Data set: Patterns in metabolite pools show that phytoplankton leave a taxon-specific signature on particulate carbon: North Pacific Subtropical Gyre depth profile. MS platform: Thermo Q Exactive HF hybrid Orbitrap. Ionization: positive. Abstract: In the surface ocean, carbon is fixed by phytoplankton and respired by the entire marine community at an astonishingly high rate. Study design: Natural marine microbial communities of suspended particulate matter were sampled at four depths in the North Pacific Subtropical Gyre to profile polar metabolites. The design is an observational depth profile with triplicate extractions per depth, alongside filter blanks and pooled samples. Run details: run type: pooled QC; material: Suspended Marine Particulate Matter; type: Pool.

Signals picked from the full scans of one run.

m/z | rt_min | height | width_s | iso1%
141.984 | 9.32 | 2.2e4 | 5 | -
199.988 | 9.33 | 2.3e5 | 2 | 6
272.259 | 9.33 | 2.4e4 | 4 | -
321.243 | 9.34 | 9.6e4 | 3 | 18
274.090 | 9.34 | 2.0e4 | 12 | -
401.233 | 9.35 | 6.7e4 | 3 | 25
111.021 | 9.35 | 2.1e5 | 5 | -
419.243 | 9.35 | 2.0e5 | 3 | 25
436.270 | 9.35 | 6.3e4 | 3 | 31
441.225 | 9.35 | 2.3e4 | 3 | -
290.638 | 9.35 | 2.1e4 | 3 | -
460.195 | 9.36 | 2.3e4 | 5 | -
299.201 | 9.37 | 6.6e4 | 3 | 24
273.185 | 9.37 | 3.6e4 | 3 | -
307.227 | 9.38 | 2.6e4 | 2 | -
243.196 | 9.38 | 2.3e4 | 4 | -
111.021 | 9.39 | 1.9e5 | 7 | -
99.014 | 9.39 | 2.2e4 | 2 | -
183.989 | 9.40 | 2.3e4 | 20 | -
91.030 | 9.41 | 5.9e4 | 3 | -
452.322 | 9.41 | 2.6e4 | 4 | -
333.206 | 9.43 | 1.1e5 | 3 | 18
315.196 | 9.43 | 5.7e4 | 3 | 23
325.216 | 9.43 | 2.5e4 | 4 | -
199.988 | 9.44 | 2.2e5 | 6 | -
265.180 | 9.44 | 2.8e4 | 3 | -
241.173 | 9.44 | 2.2e4 | 8 | -
301.180 | 9.45 | 3.2e4 | 3 | -
355.227 | 9.48 | 2.6e5 | 2 | 22
290.638 | 9.48 | 1.7e5 | 3 | 31
327.232 | 9.48 | 1.2e5 | 2 | 19
373.238 | 9.48 | 5.7e4 | 3 | 19
442.259 | 9.48 | 3.9e4 | 2 | -
298.625 | 9.48 | 3.0e4 | 3 | -
544.223 | 9.48 | 2.1e4 | 2 | -
321.243 | 9.49 | 8.1e4 | 3 | 23
239.128 | 9.50 | 1.4e5 | 3 | 14
123.046 | 9.50 | 3.1e4 | 10 | -
303.232 | 9.50 | 2.4e4 | 3 | -
340.248 | 9.50 | 2.4e4 | 2 | -
295.191 | 9.50 | 1.9e4 | 3 | -
317.173 | 9.51 | 2.9e4 | 3 | -
221.117 | 9.51 | 2.4e4 | 3 | -
308.280 | 9.51 | 2.3e4 | 8 | -
291.253 | 9.51 | 4.1e4 | 8 | -
167.994 | 9.51 | 2.0e4 | 7 | -
275.201 | 9.52 | 2.1e4 | 3 | -
419.243 | 9.53 | 2.6e5 | 3 | 26
401.233 | 9.53 | 1.1e5 | 3 | 24
299.201 | 9.53 | 1.1e5 | 3 | 18
317.211 | 9.53 | 9.8e4 | 3 | 18
91.030 | 9.53 | 5.3e4 | 2 | -
358.238 | 9.53 | 2.8e4 | 3 | -
211.170 | 9.53 | 2.2e4 | 38 | -
335.222 | 9.53 | 2.1e4 | 4 | -
417.227 | 9.54 | 2.7e4 | 3 | -
123.046 | 9.54 | 2.7e4 | 3 | -
352.306 | 9.56 | 4.0e4 | 8 | -
333.206 | 9.56 | 2.8e4 | 3 | -
313.235 | 9.57 | 3.5e4 | 9 | -
327.214 | 9.57 | 2.5e4 | 6 | -
335.279 | 9.58 | 4.5e4 | 8 | 22
123.046 | 9.58 | 2.8e4 | 6 | -
127.039 | 9.58 | 1.4e5 | 2 | -
141.047 | 9.58 | 6.9e4 | 2 | -
110.060 | 9.58 | 2.6e4 | 2 | -
128.071 | 9.58 | 2.1e4 | 3 | -
91.030 | 9.59 | 5.6e4 | 3 | -
396.332 | 9.59 | 2.7e4 | 7 | -
297.243 | 9.60 | 4.2e4 | 5 | -
436.270 | 9.61 | 7.9e4 | 2 | 25
401.233 | 9.61 | 7.7e4 | 3 | 27
91.030 | 9.61 | 6.2e4 | 2 | -
373.238 | 9.61 | 5.5e4 | 3 | 26
216.096 | 9.61 | 5.0e4 | 9 | -
270.125 | 9.61 | 2.2e4 | 2 | -
251.164 | 9.62 | 6.4e4 | 4 | 18
164.067 | 9.62 | 3.0e5 | 380 | 7
111.021 | 9.62 | 2.9e5 | 4 | -
199.988 | 9.62 | 2.8e5 | 9 | -
153.993 | 9.62 | 2.2e5 | 434 | -
156.991 | 9.62 | 1.2e5 | 36 | -
180.073 | 9.62 | 1.1e5 | 2 | -
188.564 | 9.62 | 8.9e4 | 18 | -
556.370 | 9.62 | 4.4e4 | 4 | 32
181.015 | 9.62 | 4.0e4 | 485 | -
262.050 | 9.62 | 3.5e4 | 3 | -
141.984 | 9.62 | 2.9e4 | 17 | -
153.033 | 9.62 | 2.8e4 | 5 | -
227.983 | 9.63 | 4.4e4 | 481 | -
357.261 | 9.63 | 3.2e4 | 8 | -
387.322 | 9.63 | 2.1e4 | 3 | -
173.030 | 9.64 | 5.3e4 | 376 | -
91.030 | 9.65 | 5.9e4 | 2 | -
214.115 | 9.66 | 2.6e4 | 7 | -
293.211 | 9.67 | 1.3e5 | 3 | 24
257.154 | 9.67 | 2.2e4 | 3 | -
199.988 | 9.68 | 2.3e5 | 7 | -
273.185 | 9.68 | 5.3e4 | 3 | 21
123.046 | 9.68 | 2.0e4 | 2 | -
